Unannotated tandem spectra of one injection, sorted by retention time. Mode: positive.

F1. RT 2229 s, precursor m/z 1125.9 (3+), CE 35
571.5|32
572.7|26
655.0|22
658.6|51
901.6|26
936.9|26
959.7|21
1035.4|29
1049.5|22
1063.0|23
1086.3|21
1097.7|31
1107.3|47
1108.2|100
1109.0|88
1109.8|21
1144.7|29
1145.7|30
1307.9|74
1308.9|45
1352.5|41
1360.1|32
1361.9|28
1403.7|24
1503.1|34
1551.3|33
1552.1|24
1601.8|34

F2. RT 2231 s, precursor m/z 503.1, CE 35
221.1|8
265.2|3
281.1|100
298.7|12
341.1|13
389.1|3
409.1|4
415.0|30
443.2|3
456.8|5
458.6|4
483.1|4
484.4|17
485.1|26
486.3|4

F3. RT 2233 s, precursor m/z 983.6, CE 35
342.2|9
359.4|8
369.1|13
396.7|12
397.3|31
468.3|25
488.3|10
495.8|16
496.4|59
544.4|8
579.4|7
625.4|100
720.5|11
735.4|6
738.4|48
771.4|7
780.5|8
790.3|8
860.9|20
876.5|8
916.8|20
930.9|8
939.2|13
952.5|9
965.0|28
965.7|45
969.6|8
974.4|13

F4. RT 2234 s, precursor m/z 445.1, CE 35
341.0|25
347.2|4
351.0|6
385.1|4
386.1|5
387.0|4
399.1|6
401.0|7
407.2|3
409.1|3
414.9|3
425.0|9
426.2|13
427.0|49
428.4|11
429.2|100

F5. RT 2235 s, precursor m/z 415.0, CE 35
327.0|100
344.4|5
345.1|5
386.1|3
396.2|11
397.1|16
399.1|4

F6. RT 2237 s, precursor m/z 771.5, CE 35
368.2|29
385.2|20
413.3|54
437.2|26
458.5|34
467.3|45
481.5|33
484.4|19
512.2|40
526.2|100
536.1|32
580.2|21
604.7|79
625.4|40
656.9|25
669.5|23
690.1|24
724.8|20
730.9|24
734.9|31
749.4|31
751.0|36
752.6|52
753.3|88
754.3|58
758.9|21
762.0|41
762.7|28

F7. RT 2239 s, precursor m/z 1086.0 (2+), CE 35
893.5|3
946.5|6
964.6|99
1005.0|3
1048.6|8
1068.6|5
1189.6|22
1190.7|13
1207.6|100
1278.6|4
1694.8|13

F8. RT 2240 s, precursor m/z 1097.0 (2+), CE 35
499.4|10
893.5|5
964.6|24
969.3|8
970.0|5
986.6|100
987.7|32
991.5|7
1016.1|5
1051.2|7
1059.7|12
1075.2|6
1076.1|10
1078.4|10
1079.3|12
1080.0|12
1172.8|5
1186.9|5
1189.7|11
1190.7|20
1207.5|18
1208.6|5
1229.6|42
1230.6|11
1618.1|5
1704.0|5
1716.9|11
1718.1|5

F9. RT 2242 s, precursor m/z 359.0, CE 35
129.2|4
147.1|7
245.2|5
268.2|5
269.1|12
270.0|21
271.1|8
286.9|5
313.1|4
315.1|4
318.0|4
322.8|4
327.1|8
330.8|8
339.3|3
340.5|26
341.2|100
342.1|5
343.1|5
359.1|8

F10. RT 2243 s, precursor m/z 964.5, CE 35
389.2|30
460.2|11
488.3|32
540.3|10
558.4|12
571.3|14
575.3|13
670.4|66
688.3|19
757.1|9
768.1|12
784.2|12
785.6|17
802.5|37
854.6|12
865.1|9
871.5|24
872.5|44
889.4|44
928.1|10
928.9|10
929.6|11
932.9|10
934.1|14
942.7|13
945.8|36
946.6|100
947.7|47

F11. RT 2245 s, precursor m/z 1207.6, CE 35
499.2|6
733.2|5
917.5|5
923.2|7
935.6|7
939.9|5
963.6|7
964.5|8
1026.4|5
1043.0|11
1063.4|7
1075.7|19
1078.6|6
1093.5|14
1115.9|9
1119.8|7
1127.4|6
1135.7|13
1142.2|15
1143.0|6
1153.8|9
1158.4|11
1171.7|10
1172.5|18
1177.7|7
1179.6|12
1189.5|100
1190.3|44

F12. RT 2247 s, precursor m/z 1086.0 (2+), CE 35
681.2|13
701.5|9
873.0|9
875.5|19
948.5|9
964.7|36
971.2|11
995.7|10
1018.4|14
1024.3|10
1031.6|12
1032.7|10
1045.9|14
1048.5|10
1063.9|13
1065.8|20
1066.9|13
1067.7|100
1068.8|18
1189.2|12
1190.4|12
1207.7|17
1266.7|11
1314.1|12
1461.1|14
1695.0|13
1819.1|10
1876.9|11

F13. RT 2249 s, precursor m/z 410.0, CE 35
155.8|6
177.9|9
184.1|19
185.4|7
186.1|25
200.1|19
232.0|94
263.5|8
264.3|17
265.0|38
266.0|100
294.4|6
349.9|86
351.0|23
353.1|6
363.1|8
364.0|10
365.2|8
366.2|6
367.4|8
368.9|10
373.1|6
374.0|10
389.0|7
391.0|63
392.0|79
393.0|14
410.0|10

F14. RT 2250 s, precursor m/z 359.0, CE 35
147.1|6
245.1|6
268.1|6
268.9|10
270.0|19
271.0|7
287.9|3
323.2|3
327.0|10
339.0|4
340.3|13
341.1|100
342.0|6

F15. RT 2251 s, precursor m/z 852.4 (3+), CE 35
580.2|31
660.4|39
727.0|30
735.1|47
782.7|36
791.6|44
802.3|38
803.9|27
808.5|58
812.0|45
816.5|27
819.9|69
821.5|37
825.2|40
825.9|57
828.7|31
830.5|37
834.4|76
835.4|38
956.5|44
974.8|40
1105.6|29
1130.7|32
1148.9|62
1196.3|27
1205.4|100
1218.8|28
1364.0|35

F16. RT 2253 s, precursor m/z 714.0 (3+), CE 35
409.3|31
543.3|15
553.6|8
586.0|18
599.7|32
612.4|9
642.1|9
647.6|18
648.4|8
650.2|14
655.0|11
668.0|11
678.1|13
694.1|12
695.7|33
696.4|37
697.2|9
699.5|14
704.7|12
772.3|23
812.6|10
898.9|26
926.9|14
927.9|22
963.8|11
970.8|100
971.8|31
1170.8|8

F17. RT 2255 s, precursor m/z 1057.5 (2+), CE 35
644.4|4
802.4|6
847.8|6
889.6|14
890.6|4
907.5|98
939.0|6
939.8|3
996.3|4
1007.6|5
1012.8|4
1020.4|4
1026.4|4
1039.4|9
1040.1|10
1040.9|3
1107.3|3
1189.6|26
1190.6|16
1207.6|100
1208.6|4
1271.5|4
1379.9|4
1468.5|4
1677.0|6
1694.9|10
1894.6|4

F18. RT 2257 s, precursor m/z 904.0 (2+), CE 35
440.2|20
553.3|31
624.5|24
666.6|14
726.1|25
761.5|30
773.1|14
781.9|23
790.9|45
885.5|19
886.4|100
887.4|54
1009.8|31
1010.7|15
1106.0|19
1117.6|15
1123.6|83
1124.7|39
1183.7|22
1219.7|17
1220.9|12
1236.7|77
1237.7|47
1311.7|15
1349.9|14
1450.9|15
1579.9|12
1661.1|15

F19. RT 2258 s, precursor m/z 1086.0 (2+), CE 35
893.7|3
930.0|3
946.5|5
947.2|3
964.0|17
964.7|98
971.3|4
1025.6|5
1034.4|3
1039.6|5
1048.9|4
1059.8|4
1061.0|4
1064.6|4
1067.8|8
1068.6|13
1189.6|21
1190.6|15
1196.1|3
1207.6|100
1278.7|4
1418.9|3
1694.8|8

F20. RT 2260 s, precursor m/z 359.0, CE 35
245.0|5
268.1|5
269.0|13
270.0|14
271.0|7
288.1|4
312.8|4
315.2|3
327.0|6
339.2|4
341.0|100
341.9|7
359.1|4

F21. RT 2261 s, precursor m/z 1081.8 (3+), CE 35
571.6|14
572.8|12
654.6|8
658.6|13
900.6|8
960.1|13
969.3|21
992.2|8
1032.8|23
1041.7|70
1050.5|58
1051.2|19
1063.9|7
1144.7|100
1145.7|22
1229.8|9
1284.9|8
1293.8|18
1307.8|23
1308.8|14
1337.3|36
1407.8|9
1435.2|15
1475.9|8
1484.8|25
1485.4|18
1535.5|13
1936.9|8

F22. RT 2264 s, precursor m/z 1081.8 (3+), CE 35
571.4|14
572.9|13
654.5|13
658.6|21
900.7|9
960.0|11
969.1|27
1032.5|9
1036.6|8
1041.6|52
1042.3|9
1050.5|51
1051.2|17
1063.7|8
1144.7|100
1145.8|17
1284.9|8
1293.7|28
1307.9|22
1337.1|16
1337.7|17
1407.7|8
1435.4|18
1436.8|12
1484.6|14
1485.2|23
1535.5|18
1936.9|8

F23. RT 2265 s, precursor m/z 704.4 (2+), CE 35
288.2|15
355.2|7
435.4|11
484.0|11
502.4|10
549.5|53
590.1|9
602.6|52
611.4|12
658.1|11
659.3|8
662.5|28
668.1|12
672.6|12
681.5|8
685.3|16
686.3|100
687.0|21
694.7|11
728.5|9
745.9|7
841.4|17
859.4|26
906.8|43
973.6|10
1007.6|58
1120.5|12
1233.6|18

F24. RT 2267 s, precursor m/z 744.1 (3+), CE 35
593.6|21
620.7|8
650.4|12
671.8|15
684.9|22
712.1|12
713.6|10
714.9|16
722.8|15
725.8|33
726.5|29
727.7|21
732.4|36
733.2|10
735.1|11
758.5|25
759.5|8
780.3|19
836.9|14
845.6|20
846.7|8
932.7|20
933.7|10
951.4|12
1000.2|10
1008.9|100
1009.8|12
1045.6|15

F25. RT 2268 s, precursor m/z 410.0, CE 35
156.1|7
183.9|9
186.0|27
200.0|18
232.1|65
264.0|26
265.1|28
266.1|68
295.2|9
316.0|9
324.2|6
338.4|7
347.1|6
350.0|50
351.0|24
363.1|11
364.0|7
365.1|9
366.0|8
367.7|8
369.0|21
373.5|10
374.3|6
389.2|12
390.3|7
391.2|73
392.2|100
393.3|7

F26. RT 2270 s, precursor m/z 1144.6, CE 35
465.3|12
470.5|12
554.5|18
571.5|14
752.6|11
846.8|11
847.7|23
883.6|19
900.6|19
938.5|18
939.6|18
940.6|18
948.6|17
949.6|15
952.5|12
970.4|13
980.1|19
1022.4|11
1030.6|17
1031.4|13
1070.8|15
1100.6|32
1109.7|21
1110.7|16
1114.8|56
1125.8|19
1126.8|100
1127.9|89

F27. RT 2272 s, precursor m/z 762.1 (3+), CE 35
597.0|35
605.9|44
617.5|12
639.7|17
653.4|39
654.1|12
662.8|24
720.3|13
741.8|14
743.9|18
744.7|22
750.1|41
750.7|72
846.6|17
947.5|14
956.7|18
961.6|100
962.5|22
995.7|12
1004.2|29
1013.3|42
1020.9|14
1052.7|12
1060.3|19
1061.3|54
1069.4|83
1070.1|66
1074.8|25

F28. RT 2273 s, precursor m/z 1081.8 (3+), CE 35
571.5|14
572.8|10
658.6|19
786.5|10
795.4|9
969.1|32
992.7|9
1032.7|23
1041.6|70
1042.2|22
1050.8|88
1059.5|10
1063.8|18
1064.9|14
1144.7|100
1145.8|17
1293.6|26
1294.3|15
1307.8|24
1337.1|26
1337.8|14
1407.7|13
1426.7|13
1435.7|18
1475.8|10
1484.6|16
1485.3|19
1535.1|14

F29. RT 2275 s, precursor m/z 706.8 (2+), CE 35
221.2|17
249.1|17
390.2|21
412.2|16
553.4|29
578.5|14
579.9|10
582.9|30
592.0|10
598.3|18
660.2|12
661.1|12
671.3|17
674.1|11
683.6|11
685.1|11
686.4|15
687.5|15
688.3|32
689.2|70
697.1|17
698.2|17
700.6|16
798.4|11
815.5|59
1001.6|97
1023.5|15
1164.7|100

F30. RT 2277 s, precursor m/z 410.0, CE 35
186.0|23
200.1|9
232.0|68
263.8|13
265.0|21
266.0|48
295.0|8
315.0|6
316.1|8
333.2|7
345.5|7
346.4|10
349.4|9
350.0|41
351.0|19
364.1|8
365.1|9
366.2|8
369.0|13
373.6|8
374.3|9
381.2|11
382.1|8
390.1|13
391.1|57
392.0|100
393.0|12
410.0|8

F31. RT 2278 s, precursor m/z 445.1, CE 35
341.0|21
358.7|5
386.1|5
398.9|5
401.2|4
404.2|4
409.3|7
425.1|4
426.3|10
427.1|44
428.6|32
429.2|100

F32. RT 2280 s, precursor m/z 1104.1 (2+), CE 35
819.8|12
931.8|13
933.8|26
974.4|16
983.1|13
989.5|21
990.9|13
998.0|17
1022.0|13
1025.0|12
1030.7|19
1031.4|16
1033.9|18
1038.6|24
1039.4|41
1040.3|14
1045.6|13
1046.4|19
1047.9|100
1055.0|53
1072.7|13
1078.0|13
1081.6|47
1082.3|27
1086.6|79
1087.4|100
1090.5|62
1276.9|13

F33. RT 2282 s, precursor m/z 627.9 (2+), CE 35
247.2|21
283.2|12
311.3|14
375.3|60
463.9|23
488.4|20
507.2|22
534.0|11
554.2|11
567.9|12
580.9|13
581.9|13
592.2|13
601.5|17
606.4|12
609.0|60
610.1|54
610.8|12
619.0|36
730.5|48
749.4|21
767.5|26
843.5|18
862.5|41
880.5|65
944.8|40
1008.5|94
1107.8|100

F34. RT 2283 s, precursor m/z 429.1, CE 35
319.0|6
341.0|100
358.6|9
410.5|6
411.2|7

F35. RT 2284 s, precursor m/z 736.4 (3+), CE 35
622.3|7
628.1|7
655.7|12
665.1|8
665.7|7
676.7|9
690.0|9
693.2|11
694.0|9
699.1|39
700.1|8
703.6|34
714.6|10
718.1|23
719.1|13
721.2|8
721.9|12
726.9|10
876.6|14
933.9|18
974.4|12
983.3|100
997.4|11
998.4|24
1038.9|19
1039.6|12
1047.8|61
1055.0|22

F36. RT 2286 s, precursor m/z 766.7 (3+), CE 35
555.1|12
597.2|12
601.8|11
605.6|23
637.9|16
638.6|21
639.4|19
645.0|17
652.1|13
653.2|32
662.0|10
706.8|11
728.9|15
731.2|15
736.0|12
745.0|10
748.5|56
749.3|36
750.1|15
755.2|100
757.1|11
975.7|46
977.7|14
1060.3|13
1061.0|20
1068.5|21
1069.4|29
1077.2|50

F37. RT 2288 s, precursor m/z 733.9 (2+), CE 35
487.3|4
536.8|6
554.4|4
575.4|19
579.3|13
602.1|4
609.9|12
611.9|7
619.0|24
620.5|10
645.4|11
646.1|4
650.5|8
651.1|5
654.5|25
659.4|52
668.5|100
707.5|5
715.2|5
716.2|8
757.6|4
822.6|6
921.5|13
973.6|8
987.8|4
1034.7|14
1072.6|6
1149.7|10

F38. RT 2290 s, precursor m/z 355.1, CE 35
267.0|100
284.9|15
337.1|7
339.2|4

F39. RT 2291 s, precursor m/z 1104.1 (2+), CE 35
932.7|16
933.6|14
974.4|24
983.1|16
983.8|14
989.4|18
990.3|22
991.5|15
992.7|15
997.9|23
1021.8|20
1030.3|25
1031.1|21
1031.8|17
1038.6|25
1039.5|47
1046.7|17
1047.6|43
1048.2|49
1054.8|49
1060.5|14
1063.5|17
1073.5|14
1081.6|25
1082.3|22
1086.5|81
1087.5|100
1090.4|64

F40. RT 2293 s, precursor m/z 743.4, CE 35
258.1|21
263.3|56
276.1|18
327.0|41
354.4|19
355.1|100
389.3|15
439.5|20
468.1|39
597.1|9
628.4|10
677.3|8
678.4|8
683.7|21
688.6|9
697.0|12
697.8|10
698.9|8
706.6|16
709.9|8
712.9|10
722.4|8
723.2|8
724.8|51
725.6|47
726.5|20
731.7|8
733.3|13

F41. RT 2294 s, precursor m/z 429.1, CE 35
319.0|5
341.0|100
358.5|12
410.5|6
411.2|8

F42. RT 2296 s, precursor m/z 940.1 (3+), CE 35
768.3|5
776.5|7
777.3|5
789.5|5
846.2|7
852.2|6
882.6|42
883.3|34
902.7|4
903.7|4
904.5|7
922.6|11
928.5|12
990.6|24
991.3|32
1017.3|9
1026.4|100
1027.3|17
1055.4|5
1075.9|33
1076.8|7
1156.0|25
1156.8|7
1199.5|20
1200.3|6
1243.0|19
1286.2|15
1286.9|31

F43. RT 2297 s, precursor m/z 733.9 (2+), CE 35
480.2|6
487.5|5
517.9|5
536.8|6
554.7|6
575.3|17
579.3|16
609.9|13
611.1|5
611.9|7
619.0|22
620.4|10
645.6|12
650.7|13
654.5|25
659.4|53
668.6|100
707.6|5
716.0|7
757.5|5
822.5|7
921.6|14
973.7|7
987.6|6
1034.6|17
1072.5|5
1102.7|6
1149.7|9

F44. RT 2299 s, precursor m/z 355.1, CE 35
267.0|100
284.9|16
337.1|5
339.1|4

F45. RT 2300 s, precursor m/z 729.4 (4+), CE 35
482.4|11
546.9|12
560.9|15
610.7|28
679.9|11
682.9|17
684.1|21
685.0|16
693.2|21
694.2|11
702.8|12
706.9|15
711.2|100
712.5|20
720.2|16
748.3|27
812.8|26
850.4|14
869.9|21
878.3|25
889.5|32
890.3|14
898.3|53
945.7|13
954.2|31
962.6|25
963.4|26
1019.3|13

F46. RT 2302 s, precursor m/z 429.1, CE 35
318.9|6
341.1|100
357.9|3
358.6|9
410.4|5
411.2|7

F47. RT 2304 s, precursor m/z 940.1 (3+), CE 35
776.7|11
789.5|6
837.8|5
838.6|13
839.4|7
846.1|6
882.7|80
883.7|4
902.5|5
904.2|7
922.5|9
928.5|10
990.8|46
1017.0|5
1017.7|4
1026.4|100
1055.4|7
1075.3|5
1076.0|24
1147.1|5
1152.6|4
1155.6|13
1156.3|13
1199.5|21
1224.9|4
1242.9|16
1268.6|5
1286.5|39

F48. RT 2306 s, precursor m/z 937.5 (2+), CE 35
836.5|100
906.6|4

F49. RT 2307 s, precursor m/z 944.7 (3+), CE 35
776.5|13
882.6|78
883.3|40
889.6|31
908.4|10
923.4|19
926.6|13
927.4|19
932.9|14
990.5|19
991.2|26
997.7|15
1026.3|100
1027.2|12
1033.2|33
1033.9|14
1069.4|10
1075.6|23
1076.3|21
1162.6|15
1163.2|20
1206.6|18
1243.0|10
1249.9|15
1286.2|12
1286.8|11
1293.3|21
1294.0|24

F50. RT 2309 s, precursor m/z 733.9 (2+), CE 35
480.3|5
487.2|5
536.8|7
554.6|7
575.4|20
579.4|15
602.1|6
602.9|5
610.0|16
611.9|9
618.9|27
620.4|8
645.7|10
650.7|16
654.4|25
659.5|49
668.4|100
669.1|8
715.4|8
716.1|10
725.2|5
757.5|7
822.5|8
921.6|14
973.7|10
1034.7|19
1072.6|5
1149.7|8

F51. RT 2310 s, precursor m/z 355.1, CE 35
267.0|100
284.9|16
337.1|5
339.2|4

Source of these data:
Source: Homo sapiens
Mass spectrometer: Thermo LTQ XL
Fraction: gel slice N
Method: gel loaded with 2ug_Protein
Material: sweat
Treatment: exercise on treadmill
Sample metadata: chromatography: Reversed phase; Easy-Spray PepMap 50µm x 150µm, 100Å, 2µm
Study: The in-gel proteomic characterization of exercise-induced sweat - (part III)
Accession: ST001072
